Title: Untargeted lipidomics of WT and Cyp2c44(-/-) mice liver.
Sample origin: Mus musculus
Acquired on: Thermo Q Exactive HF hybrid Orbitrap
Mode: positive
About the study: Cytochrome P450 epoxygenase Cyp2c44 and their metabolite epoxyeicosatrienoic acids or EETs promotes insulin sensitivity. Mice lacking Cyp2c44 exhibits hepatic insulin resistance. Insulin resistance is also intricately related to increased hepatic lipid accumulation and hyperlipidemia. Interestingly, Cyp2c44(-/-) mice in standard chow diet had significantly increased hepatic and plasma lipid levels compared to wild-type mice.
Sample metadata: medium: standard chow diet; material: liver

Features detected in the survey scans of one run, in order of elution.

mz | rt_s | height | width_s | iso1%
207.1014 | 93 | 1.2e6 | 11 | -
585.2884 | 93 | 1.1e6 | 11 | -
403.2150 | 93 | 1.1e6 | 16 | -
272.1569 | 93 | 1.1e6 | 25 | -
422.2024 | 93 | 1.1e6 | 13 | -
354.2115 | 93 | 1.0e6 | 8 | -
435.2581 | 93 | 9.7e5 | 6 | -
567.2776 | 93 | 9.3e5 | 8 | -
506.2237 | 93 | 9.0e5 | 4 | -
246.1336 | 94 | 7.4e6 | 10 | -
358.1853 | 94 | 4.8e6 | 19 | 19
385.1832 | 94 | 4.4e6 | 14 | -
344.1695 | 94 | 3.4e6 | 13 | -
401.2159 | 94 | 2.3e6 | 27 | -
298.1648 | 94 | 2.3e6 | 11 | -
262.1284 | 94 | 2.0e6 | 12 | -
474.2328 | 94 | 2.0e6 | 23 | -
251.1851 | 94 | 1.8e6 | 7 | -
241.1070 | 94 | 1.7e6 | 12 | -
351.1776 | 94 | 1.7e6 | 20 | -
436.2174 | 94 | 1.6e6 | 15 | -
400.1958 | 94 | 1.5e6 | 19 | -
569.2935 | 94 | 1.2e6 | 16 | -
395.1459 | 94 | 1.2e6 | 14 | -
459.2195 | 94 | 1.2e6 | 16 | -
416.1911 | 94 | 1.2e6 | 11 | -
407.2068 | 94 | 1.2e6 | 22 | -
231.1227 | 94 | 1.1e6 | 16 | -
492.2449 | 94 | 1.1e6 | 25 | -
426.2328 | 94 | 1.0e6 | 12 | -
421.1830 | 94 | 9.9e5 | 11 | -
525.2663 | 94 | 9.8e5 | 11 | -
446.2017 | 94 | 9.1e5 | 10 | -
239.1277 | 94 | 8.3e6 | 11 | 14
241.1433 | 94 | 4.7e6 | 21 | -
328.1747 | 94 | 3.5e6 | 17 | -
331.1753 | 94 | 2.3e6 | 15 | -
379.1723 | 94 | 2.3e6 | 14 | -
443.2250 | 94 | 2.2e6 | 19 | -
405.2303 | 94 | 1.8e6 | 28 | -
469.2405 | 94 | 1.5e6 | 20 | -
304.1921 | 94 | 1.4e6 | 4 | -
379.2321 | 94 | 1.2e6 | 4 | -
349.1611 | 94 | 1.2e6 | 10 | -
536.2703 | 94 | 1.1e6 | 12 | -
417.2104 | 94 | 9.1e5 | 10 | -
256.1543 | 95 | 8.8e6 | 9 | 17
314.1592 | 95 | 5.7e6 | 13 | -
382.2433 | 95 | 4.8e6 | 11 | -
402.2115 | 95 | 4.6e6 | 23 | -
462.2327 | 95 | 4.2e6 | 16 | 25
397.1831 | 95 | 3.7e6 | 15 | -
357.1905 | 95 | 3.5e6 | 20 | -
270.1700 | 95 | 3.2e6 | 9 | -
295.1531 | 95 | 2.9e6 | 20 | -
520.2747 | 95 | 2.8e6 | 30 | 31
303.1799 | 95 | 2.3e6 | 18 | -
403.1722 | 95 | 2.0e6 | 12 | -
430.2064 | 95 | 1.7e6 | 19 | -
221.1171 | 95 | 1.6e6 | 19 | -
501.2672 | 95 | 1.4e6 | 19 | -
460.2173 | 95 | 1.3e6 | 16 | -
497.2721 | 95 | 1.3e6 | 29 | -
496.2749 | 95 | 1.1e6 | 21 | -
356.1690 | 95 | 1.1e6 | 8 | -
529.2611 | 95 | 1.1e6 | 15 | -
305.1948 | 95 | 1.0e6 | 11 | -
485.2352 | 95 | 9.9e5 | 12 | -
456.2800 | 95 | 9.8e5 | 10 | -
347.2061 | 95 | 9.4e5 | 14 | -
253.1433 | 96 | 6.9e6 | 17 | 15
387.1990 | 96 | 6.2e6 | 11 | -
273.1694 | 96 | 6.0e6 | 10 | 18
342.1900 | 96 | 3.1e6 | 23 | -
223.1328 | 96 | 2.8e6 | 22 | -
480.2795 | 96 | 2.0e6 | 25 | -
423.1985 | 96 | 1.7e6 | 18 | -
235.1327 | 96 | 1.6e6 | 29 | -
518.2597 | 96 | 1.5e6 | 27 | -
515.2830 | 96 | 1.2e6 | 16 | -
389.1995 | 96 | 1.1e6 | 11 | -
482.2589 | 97 | 3.3e6 | 11 | -
427.2304 | 97 | 2.4e6 | 19 | -
331.2105 | 97 | 2.0e6 | 11 | -
341.1363 | 97 | 2.0e6 | 14 | -
460.2707 | 97 | 1.1e6 | 5 | -
445.2414 | 97 | 1.1e6 | 19 | -
571.3094 | 97 | 8.9e5 | 7 | -
406.2430 | 98 | 8.8e6 | 16 | 25
284.1490 | 98 | 2.2e6 | 11 | -
413.1567 | 98 | 1.7e6 | 15 | -
540.3011 | 98 | 1.6e6 | 16 | -
375.2009 | 98 | 1.3e6 | 16 | -
216.1594 | 98 | 1.2e6 | 6 | -
234.1698 | 98 | 9.3e5 | 6 | -
265.1431 | 98 | 2.1e6 | 27 | -
483.2564 | 98 | 1.7e6 | 35 | -
309.2269 | 98 | 1.4e6 | 4 | -
424.2171 | 98 | 1.4e6 | 16 | -
481.2406 | 98 | 1.1e6 | 30 | -
466.2640 | 99 | 6.8e6 | 17 | 28
272.1855 | 99 | 4.3e6 | 17 | -
455.2247 | 99 | 3.0e6 | 16 | 34
284.1855 | 99 | 2.6e6 | 11 | -
470.2586 | 99 | 1.3e6 | 5 | -
301.2006 | 99 | 1.1e6 | 24 | -
207.1589 | 99 | 1.0e6 | 4 | -
388.2325 | 100 | 9.2e6 | 23 | 21
299.1852 | 100 | 8.8e6 | 7 | 14
464.2484 | 100 | 5.2e6 | 25 | 29
432.2224 | 100 | 5.1e6 | 26 | 23
406.2069 | 100 | 4.9e6 | 24 | -
318.1548 | 100 | 4.7e6 | 20 | -
450.2328 | 100 | 4.6e6 | 20 | 30
386.2163 | 100 | 4.5e6 | 21 | 23
248.1854 | 100 | 3.5e6 | 6 | -
383.2052 | 100 | 3.2e6 | 29 | -
371.2059 | 100 | 2.7e6 | 22 | -
391.2150 | 100 | 2.7e6 | 20 | -
415.2320 | 100 | 2.7e6 | 21 | -
397.2214 | 100 | 2.4e6 | 33 | -
444.2220 | 100 | 2.4e6 | 21 | -
464.2848 | 100 | 2.4e6 | 35 | -
433.2425 | 100 | 2.3e6 | 9 | -
425.2145 | 100 | 2.3e6 | 29 | -
458.2376 | 100 | 2.3e6 | 25 | -
414.2112 | 100 | 2.2e6 | 22 | -
488.2487 | 100 | 2.2e6 | 31 | -
441.2469 | 100 | 2.0e6 | 37 | -
528.3003 | 100 | 1.9e6 | 15 | -
228.1594 | 100 | 1.8e6 | 6 | -
452.2857 | 100 | 1.7e6 | 29 | -
459.2579 | 100 | 1.5e6 | 53 | -
361.2216 | 100 | 1.5e6 | 26 | -
345.2270 | 100 | 1.3e6 | 28 | -
495.2567 | 100 | 1.3e6 | 24 | -
484.2742 | 100 | 1.2e6 | 6 | -
485.2730 | 100 | 1.1e6 | 21 | -
283.1538 | 101 | 8.3e6 | 17 | 16
416.2273 | 101 | 7.3e6 | 29 | 21
410.2385 | 101 | 6.2e6 | 7 | 26
396.2224 | 101 | 4.6e6 | 12 | -
422.2379 | 101 | 4.5e6 | 21 | 31
327.1799 | 101 | 4.2e6 | 32 | -
522.2902 | 101 | 3.7e6 | 25 | -
339.1796 | 101 | 3.3e6 | 27 | -
508.2751 | 101 | 3.3e6 | 34 | 34
309.1692 | 101 | 2.6e6 | 31 | -
524.3059 | 101 | 2.6e6 | 22 | -
225.1484 | 101 | 2.5e6 | 29 | -
468.2801 | 101 | 2.1e6 | 16 | -
536.3058 | 101 | 1.9e6 | 35 | -
491.2843 | 101 | 1.9e6 | 6 | -
322.2221 | 101 | 1.9e6 | 8 | -
513.2664 | 101 | 1.8e6 | 19 | -
267.0993 | 101 | 1.7e6 | 4 | -
401.2530 | 101 | 1.7e6 | 29 | -
532.2750 | 101 | 1.6e6 | 28 | -
499.2509 | 101 | 1.5e6 | 24 | -
576.3015 | 101 | 1.5e6 | 32 | -
435.2582 | 101 | 1.4e6 | 6 | -
562.2861 | 101 | 1.3e6 | 33 | -
370.1847 | 101 | 1.3e6 | 15 | -
471.2577 | 101 | 1.2e6 | 34 | -
550.2862 | 101 | 1.1e6 | 26 | -
321.1686 | 101 | 1.1e6 | 9 | -
471.1984 | 101 | 9.7e5 | 6 | -
445.2616 | 101 | 9.2e5 | 23 | -
267.1589 | 102 | 7.3e6 | 19 | 16
446.2378 | 102 | 5.9e6 | 21 | -
394.2435 | 102 | 5.9e6 | 21 | 26
490.2641 | 102 | 4.7e6 | 35 | -
356.2061 | 102 | 4.7e6 | 17 | -
433.2618 | 102 | 2.6e6 | 32 | -
472.2531 | 102 | 2.4e6 | 31 | -
373.1855 | 102 | 2.2e6 | 6 | -
305.1593 | 102 | 2.2e6 | 4 | -
402.3359 | 102 | 1.8e6 | 3 | -
419.2634 | 102 | 1.7e6 | 19 | -
480.2438 | 102 | 1.6e6 | 25 | -
494.2603 | 102 | 1.4e6 | 33 | -
408.2589 | 102 | 1.3e6 | 37 | -
473.2738 | 102 | 1.3e6 | 23 | -
384.2006 | 102 | 1.2e6 | 16 | -
385.1619 | 102 | 1.1e6 | 5 | -
392.2643 | 102 | 1.1e6 | 28 | -
524.2713 | 102 | 1.0e6 | 13 | -
419.2272 | 102 | 9.3e5 | 3 | -
269.1746 | 103 | 7.9e6 | 13 | 18
213.1482 | 103 | 7.3e6 | 10 | -
297.1695 | 103 | 5.6e6 | 19 | -
438.2693 | 103 | 4.7e6 | 16 | -
286.2011 | 103 | 4.5e6 | 9 | -
504.2795 | 103 | 4.5e6 | 33 | -
418.2790 | 103 | 4.5e6 | 26 | 27
476.2656 | 103 | 4.1e6 | 6 | 43
287.1851 | 103 | 3.0e6 | 26 | -
508.3108 | 103 | 2.8e6 | 32 | -
475.2715 | 103 | 2.2e6 | 22 | -
373.2217 | 103 | 2.1e6 | 21 | -
353.1950 | 103 | 2.0e6 | 31 | -
512.3057 | 103 | 1.9e6 | 16 | -
526.2850 | 103 | 1.9e6 | 9 | 55
279.1587 | 103 | 1.8e6 | 26 | -
207.1377 | 103 | 1.7e6 | 46 | -
538.2856 | 103 | 1.6e6 | 21 | -
312.1801 | 103 | 1.1e6 | 10 | -
499.2884 | 103 | 9.8e5 | 8 | -
541.2993 | 103 | 9.4e5 | 9 | -
454.2641 | 103 | 9.6e6 | 6 | 26
344.2063 | 103 | 8.8e6 | 28 | 19
230.1750 | 103 | 7.2e6 | 6 | -
289.1644 | 103 | 6.8e6 | 6 | -
301.1644 | 103 | 5.5e6 | 19 | -
292.2116 | 103 | 3.7e6 | 5 | -
260.1855 | 103 | 2.6e6 | 16 | -
438.2330 | 103 | 2.6e6 | 10 | -
442.2421 | 103 | 1.7e6 | 34 | -
243.1590 | 103 | 1.7e6 | 20 | -
384.2953 | 103 | 1.7e6 | 3 | -
285.2058 | 103 | 1.6e6 | 6 | -
479.2845 | 103 | 1.4e6 | 5 | -
523.2917 | 103 | 1.1e6 | 30 | -
596.3280 | 103 | 1.1e6 | 14 | -
413.2528 | 103 | 1.0e6 | 24 | -
558.2913 | 103 | 9.7e5 | 18 | -
374.2533 | 104 | 5.3e6 | 9 | 18
420.2225 | 104 | 4.9e6 | 29 | 23
314.1959 | 104 | 4.3e6 | 20 | -
444.2582 | 104 | 3.3e6 | 34 | -
417.2478 | 104 | 2.8e6 | 14 | -
449.2568 | 104 | 2.3e6 | 32 | -
357.2268 | 104 | 2.2e6 | 10 | -
580.3329 | 104 | 1.9e6 | 33 | -
300.2531 | 104 | 1.5e6 | 16 | -
496.3108 | 104 | 1.2e6 | 17 | -
491.2670 | 104 | 1.2e6 | 34 | -
504.2449 | 104 | 1.2e6 | 20 | -
594.3124 | 104 | 9.4e5 | 15 | -
638.3743 | 104 | 9.4e5 | 15 | -
373.2053 | 104 | 9.3e5 | 6 | -
364.1962 | 105 | 9.0e6 | 8 | -
285.1695 | 105 | 7.6e6 | 10 | 14
452.2485 | 105 | 7.4e6 | 11 | -
430.2429 | 105 | 6.4e6 | 26 | 22
246.2426 | 105 | 5.3e6 | 4 | -
311.1851 | 105 | 5.2e6 | 49 | -
328.2114 | 105 | 5.1e6 | 18 | 17
460.2534 | 105 | 3.9e6 | 29 | 28
414.2479 | 105 | 3.6e6 | 28 | -
239.1641 | 105 | 3.6e6 | 24 | -
399.2373 | 105 | 3.1e6 | 27 | -
430.2791 | 105 | 2.9e6 | 29 | -
355.2113 | 105 | 2.8e6 | 31 | -
345.1907 | 105 | 2.8e6 | 27 | -
562.3218 | 105 | 2.6e6 | 32 | -
502.2643 | 105 | 2.5e6 | 27 | -
428.2271 | 105 | 2.2e6 | 23 | -
486.2689 | 105 | 2.2e6 | 27 | -
530.2950 | 105 | 2.0e6 | 42 | -
560.3064 | 105 | 2.0e6 | 31 | -
516.2796 | 105 | 1.8e6 | 35 | -
447.2413 | 105 | 1.4e6 | 22 | -
398.2153 | 105 | 1.3e6 | 23 | -
505.2824 | 105 | 1.3e6 | 22 | -
308.2066 | 105 | 1.3e6 | 9 | -
207.1014 | 105 | 1.2e6 | 5 | -
431.2634 | 105 | 1.0e6 | 8 | -
594.3490 | 105 | 1.0e6 | 24 | -
544.2748 | 105 | 9.7e5 | 13 | -
404.2639 | 106 | 7.2e6 | 22 | 24
488.2846 | 106 | 4.5e6 | 27 | 29
446.2740 | 106 | 4.1e6 | 42 | -
405.2480 | 106 | 1.6e6 | 6 | -
620.3287 | 106 | 1.1e6 | 25 | -
410.2534 | 106 | 1.0e6 | 3 | -
329.1957 | 106 | 4.1e6 | 28 | -
293.1743 | 106 | 2.3e6 | 34 | -
456.2575 | 106 | 1.6e6 | 31 | -
500.2845 | 106 | 1.3e6 | 28 | -
590.3166 | 106 | 1.1e6 | 34 | -
506.2950 | 107 | 6.7e6 | 20 | 27
462.2689 | 107 | 4.5e6 | 37 | -
281.1746 | 107 | 4.3e6 | 15 | -
209.1534 | 107 | 2.1e6 | 27 | -
227.1641 | 107 | 2.1e6 | 15 | -
534.2899 | 107 | 2.0e6 | 38 | -
568.3330 | 107 | 1.8e6 | 29 | -
235.1691 | 107 | 1.7e6 | 15 | -
307.1899 | 107 | 1.4e6 | 45 | -
244.1907 | 107 | 1.4e6 | 12 | -
475.2896 | 107 | 1.4e6 | 16 | -
263.1635 | 107 | 1.1e6 | 21 | -
259.1539 | 107 | 9.8e5 | 5 | -
403.2685 | 107 | 9.4e5 | 21 | -
426.2477 | 107 | 9.2e5 | 17 | -
415.2516 | 107 | 9.0e5 | 17 | -
463.2896 | 107 | 8.9e5 | 3 | -
344.2429 | 108 | 5.1e6 | 23 | 23
216.1594 | 108 | 3.8e6 | 5 | -
363.2011 | 108 | 3.5e6 | 10 | -
367.2111 | 108 | 3.0e6 | 30 | -
401.1568 | 108 | 2.9e6 | 6 | -
366.2482 | 108 | 2.6e6 | 5 | -
370.2211 | 108 | 2.4e6 | 25 | -
298.2011 | 108 | 1.5e6 | 6 | -
412.2313 | 108 | 1.1e6 | 20 | -
315.2166 | 108 | 9.6e5 | 20 | -
434.2743 | 109 | 8.4e6 | 15 | 23
341.1956 | 109 | 6.8e6 | 21 | -
271.1539 | 109 | 6.5e6 | 27 | -
359.2062 | 109 | 4.5e6 | 13 | -
332.2234 | 109 | 2.4e6 | 6 | -
225.1848 | 109 | 1.7e6 | 6 | -
634.3439 | 109 | 1.2e6 | 26 | -
304.2116 | 110 | 6.1e6 | 19 | 17
372.2375 | 110 | 4.4e6 | 26 | 26
518.2947 | 110 | 2.4e6 | 45 | 32
365.1958 | 110 | 1.9e6 | 28 | -
458.2740 | 111 | 4.1e6 | 38 | 30
362.2532 | 111 | 3.5e6 | 10 | -
257.1746 | 111 | 2.9e6 | 7 | -
520.3103 | 111 | 2.3e6 | 35 | -
428.2630 | 111 | 2.2e6 | 28 | -
326.1953 | 111 | 1.5e6 | 17 | -
592.3324 | 111 | 1.3e6 | 36 | -
470.2740 | 111 | 1.3e6 | 31 | -
463.2717 | 111 | 1.2e6 | 34 | -
283.1903 | 112 | 5.7e6 | 7 | 15
494.2954 | 112 | 5.2e6 | 27 | 29
314.2324 | 112 | 4.8e6 | 7 | -
297.2060 | 112 | 4.3e6 | 8 | -
421.2427 | 112 | 3.5e6 | 6 | -
348.2376 | 112 | 2.5e6 | 27 | -
528.2798 | 112 | 2.0e6 | 6 | -
578.3170 | 112 | 1.9e6 | 35 | -
363.2373 | 112 | 1.8e6 | 4 | -
331.2115 | 112 | 1.0e6 | 4 | -
476.2848 | 112 | 7.2e6 | 44 | 28
416.2637 | 112 | 6.9e6 | 29 | -
474.2690 | 112 | 5.3e6 | 29 | -
258.2063 | 112 | 4.2e6 | 7 | -
300.2168 | 112 | 3.3e6 | 8 | -
265.1796 | 112 | 1.5e6 | 25 | -
398.2527 | 112 | 1.4e6 | 41 | -
447.2771 | 112 | 1.2e6 | 29 | -
638.3391 | 112 | 9.8e5 | 12 | -
492.2796 | 113 | 6.3e6 | 40 | -
385.2215 | 113 | 4.1e6 | 32 | -
342.2271 | 113 | 3.6e6 | 24 | -
550.3216 | 113 | 3.4e6 | 63 | -
532.3108 | 113 | 3.3e6 | 56 | -
478.3004 | 113 | 3.2e6 | 27 | -
388.2689 | 113 | 3.1e6 | 22 | -
403.2322 | 113 | 2.4e6 | 27 | -
249.1482 | 113 | 2.1e6 | 9 | -
460.2707 | 113 | 1.2e6 | 5 | -
312.1888 | 113 | 1.0e6 | 22 | -
441.1886 | 113 | 1.0e6 | 4 | -
325.2009 | 114 | 5.7e6 | 39 | 17
241.1797 | 114 | 4.3e6 | 8 | -
251.1640 | 114 | 3.3e6 | 31 | -
546.2900 | 114 | 2.0e6 | 35 | -
276.2168 | 114 | 1.9e6 | 5 | -
552.3371 | 114 | 1.8e6 | 25 | -
622.3438 | 114 | 1.8e6 | 27 | -
356.2424 | 114 | 1.4e6 | 28 | -
301.1842 | 114 | 9.4e5 | 5 | -
339.2165 | 115 | 3.0e6 | 15 | -
461.2739 | 115 | 2.8e6 | 10 | -
223.1692 | 115 | 2.6e6 | 16 | -
304.2481 | 115 | 2.4e6 | 3 | -
479.2843 | 115 | 2.1e6 | 7 | -
417.2670 | 115 | 1.6e6 | 29 | -
421.2788 | 115 | 1.2e6 | 4 | -
279.0932 | 116 | 9.4e6 | 4 | -
412.2684 | 116 | 2.3e6 | 6 | -
429.2476 | 116 | 1.4e6 | 25 | -
501.2679 | 116 | 1.1e6 | 8 | -
272.1856 | 116 | 7.2e6 | 5 | -
564.3012 | 116 | 3.1e6 | 25 | 33
577.2809 | 116 | 1.7e6 | 3 | -
290.2324 | 116 | 1.4e6 | 4 | -
526.2846 | 117 | 5.0e6 | 6 | 31
405.2479 | 117 | 1.7e6 | 8 | -
519.3159 | 118 | 1.3e6 | 18 | -
267.1227 | 118 | 8.7e5 | 4 | -
290.1961 | 119 | 9.0e6 | 5 | -
358.2585 | 119 | 6.7e6 | 5 | -
341.2321 | 119 | 5.9e6 | 5 | -
378.2485 | 119 | 4.6e6 | 34 | 23
348.2186 | 119 | 3.0e6 | 7 | -
270.2063 | 119 | 1.6e6 | 6 | -
410.2385 | 119 | 1.2e6 | 4 | -
364.2220 | 119 | 1.1e6 | 10 | -
400.2322 | 120 | 5.9e6 | 27 | 22
506.2598 | 120 | 2.7e6 | 38 | 30
370.2581 | 120 | 2.2e6 | 16 | -
330.2273 | 121 | 6.6e6 | 28 | 16
490.3000 | 121 | 5.6e6 | 27 | 29
